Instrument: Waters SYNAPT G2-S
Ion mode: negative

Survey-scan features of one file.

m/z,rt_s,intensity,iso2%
176.044,54,4.9e3,-
244.032,54,3.8e3,-
400.909,54,3.8e3,-
349.060,54,3.7e3,-
384.935,54,3.4e3,-
316.131,54,3.3e3,-
468.897,54,3.0e3,-
348.895,54,3.0e3,-
416.882,54,2.5e3,-
312.019,54,2.3e3,-
552.857,54,2.3e3,-
395.979,54,1.8e3,-
281.073,54,1.8e3,-
313.186,54,1.7e3,-
327.993,54,1.6e3,-
500.844,54,1.6e3,-
417.047,54,1.5e3,-
196.947,54,1.5e3,-
536.884,54,1.4e3,-
380.006,54,1.4e3,-
365.035,54,1.4e3,-
487.956,54,1.2e3,-
322.149,54,1.1e3,-
341.191,54,1.1e3,-
338.023,54,1.1e3,-
547.929,54,9.7e2,-
471.981,54,9.4e2,-
353.997,54,9.0e2,-
435.966,54,8.9e2,-
241.092,55,7.3e3,-
568.830,55,2.1e3,-
620.844,55,1.8e3,-
452.921,55,1.7e3,-
309.079,55,1.7e3,-
377.066,55,1.6e3,-
393.040,55,1.2e3,-
156.078,55,1.2e3,-
529.014,55,9.5e2,-
344.136,57,2.0e3,-
124.008,59,7.2e3,-
275.068,59,1.4e3,-
289.083,60,2.4e3,-
206.003,60,1.4e3,-
319.077,61,7.4e3,12
295.040,61,2.1e3,-
146.046,61,1.6e3,-
351.099,62,2.6e3,-
306.064,62,1.0e3,-
260.057,63,5.4e3,-
201.038,63,1.3e3,-
257.114,64,3.9e3,-
321.049,64,3.4e3,-
92.025,64,3.1e3,-
415.230,64,2.5e3,-
286.056,64,2.5e3,-
240.049,64,2.4e3,-
302.136,64,2.3e3,-
299.068,64,2.2e3,-
187.109,64,2.2e3,-
270.026,64,1.8e3,-
447.184,64,1.8e3,-
275.032,64,1.6e3,-
369.126,64,1.6e3,-
600.345,64,1.6e3,-
253.131,64,1.4e3,-
335.050,64,1.4e3,-
324.118,64,1.3e3,-
390.161,64,1.2e3,-
543.326,64,1.2e3,-
401.214,64,1.1e3,-
239.066,64,1.0e3,-
275.088,64,1.0e3,-
266.028,64,9.3e2,-
290.087,64,8.7e2,-
227.115,64,8.6e2,-
472.251,65,6.0e3,-
300.036,65,1.5e3,-
133.015,65,1.1e3,-
322.059,66,2.2e3,-
188.986,66,1.6e3,-
298.022,66,1.3e3,-
263.040,66,1.3e3,-
309.046,66,8.7e2,-
398.045,68,3.5e3,-
532.273,68,1.3e3,-
557.136,68,1.2e3,-
134.048,69,1.3e3,-
441.086,69,8.7e2,-
292.080,70,3.9e3,-
415.230,71,1.5e3,-
321.107,71,1.2e3,-
340.162,71,9.9e2,-
395.113,71,9.3e2,-
331.091,72,4.7e3,10
424.136,72,3.5e3,-
200.057,72,3.4e3,-
248.054,72,2.4e3,-
358.209,72,1.8e3,-
110.025,72,1.4e3,-
318.060,72,1.2e3,-
